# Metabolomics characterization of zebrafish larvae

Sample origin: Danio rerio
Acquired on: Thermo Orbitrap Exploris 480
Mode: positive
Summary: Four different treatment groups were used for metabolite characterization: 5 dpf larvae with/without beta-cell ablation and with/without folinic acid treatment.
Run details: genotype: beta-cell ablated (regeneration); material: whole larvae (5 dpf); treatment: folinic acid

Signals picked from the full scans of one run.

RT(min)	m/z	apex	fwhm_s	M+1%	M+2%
2.49	303.073	3.4e5	5	-	-
2.49	359.237	3.1e5	7	-	-
2.49	791.675	2.8e5	9	-	-
2.49	599.625	2.7e5	7	-	-
2.49	319.284	2.6e5	6	-	-
2.49	336.326	2.2e5	16	-	-
2.49	474.305	2.1e5	5	-	-
2.49	468.389	2.0e5	9	-	-
2.49	424.364	2.0e5	7	-	-
2.49	704.516	1.8e5	4	-	-
2.49	512.416	1.8e5	8	-	-
2.49	464.283	1.8e5	3	-	-
2.49	822.593	1.8e5	28	58	-
2.49	380.337	1.6e5	7	-	-
2.49	89.835	1.6e5	7	-	-
2.49	285.080	1.4e5	4	-	-
2.49	264.196	1.3e5	7	-	-
2.49	800.617	1.2e5	12	-	-
2.49	285.170	1.2e5	14	-	-
2.49	830.496	1.2e5	4	-	-
2.49	451.314	1.2e5	3	-	-
2.49	414.321	1.1e5	8	-	-
2.49	363.311	1.0e5	5	-	-
2.49	346.223	9.9e4	16	-	-
2.49	346.259	9.5e4	23	-	-
2.49	662.484	9.4e4	37	-	-
2.49	163.148	9.4e4	15	-	-
2.50	898.544	6.9e5	5	45	-
2.50	77.039	5.6e5	3	-	-
2.50	274.111	5.1e5	5	-	-
2.50	834.601	4.3e5	5	50	52
2.50	290.160	3.6e5	6	-	-
2.50	198.185	3.3e5	4	-	-
2.50	621.488	3.2e5	4	36	-
2.50	367.269	3.2e5	5	-	-
2.50	832.585	3.0e5	5	-	-
2.50	343.259	2.9e5	5	-	-
2.50	366.003	2.6e5	6	-	-
2.50	304.081	2.6e5	4	-	-
2.50	249.170	2.4e5	5	-	-
2.50	223.133	2.2e5	16	-	-
2.50	268.264	2.2e5	7	-	-
2.50	274.201	2.2e5	10	-	-
2.50	319.068	2.1e5	4	-	-
2.50	561.535	2.1e5	7	-	-
2.50	788.666	2.1e5	11	-	-
2.50	181.159	2.0e5	3	-	-
2.50	647.502	2.0e5	4	-	-
2.50	371.004	1.8e5	11	-	-
2.50	866.621	1.8e5	9	43	-
2.50	229.143	1.8e5	7	-	-
2.50	792.517	1.8e5	5	72	-
2.50	168.035	1.7e5	7	-	-
2.50	241.143	1.7e5	24	-	-
2.50	523.372	1.7e5	5	-	-
2.50	225.148	1.6e5	21	-	-
2.50	598.621	1.6e5	10	-	-
2.50	197.117	1.6e5	22	-	-
2.50	187.016	1.4e5	5	-	-
2.50	152.040	1.3e5	3	-	-
2.50	301.165	1.3e5	6	-	-
2.50	119.060	1.3e5	3	-	-
2.50	524.228	1.3e5	3	-	-
2.50	501.359	1.2e5	11	75	-
2.50	734.540	1.2e5	12	-	-
2.50	676.500	1.1e5	9	-	-
2.50	632.473	1.1e5	6	-	-
2.50	720.525	1.0e5	31	-	-
2.50	368.001	1.0e5	3	-	-
2.50	109.011	1.0e5	3	-	-
2.50	240.160	1.0e5	5	-	-
2.50	779.572	9.9e4	16	-	-
2.50	690.514	9.8e4	28	-	-
2.50	401.980	9.7e4	3	-	-
2.50	89.947	9.6e4	5	-	-
2.50	388.298	9.1e4	11	-	-
2.50	370.189	8.4e4	6	-	-
2.51	109.101	2.4e5	10	-	-
2.51	290.142	2.1e5	10	-	-
2.51	201.015	1.9e5	5	-	-
2.51	336.202	1.9e5	5	-	-
2.51	278.160	1.3e5	6	-	-
2.51	207.159	1.1e5	5	-	-
2.51	340.233	1.1e5	5	-	-
2.51	137.096	9.6e4	6	-	-
2.51	199.169	8.9e4	5	-	-
2.52	151.033	5.0e5	7	-	-
2.52	872.532	1.3e5	7	-	-
2.52	570.457	1.1e5	8	-	-
2.52	270.106	8.6e4	18	-	-
2.53	455.051	4.4e5	5	-	-
2.53	155.107	4.2e5	9	-	-
2.53	87.625	2.5e5	16	-	-
2.53	173.117	2.0e5	9	-	-
2.53	169.086	1.8e5	18	-	-
2.53	644.495	1.6e5	6	-	-
2.53	97.065	1.6e5	18	-	-
2.53	833.590	1.2e5	5	-	-
2.53	331.129	1.1e5	3	-	-
2.53	276.126	9.5e4	11	-	-
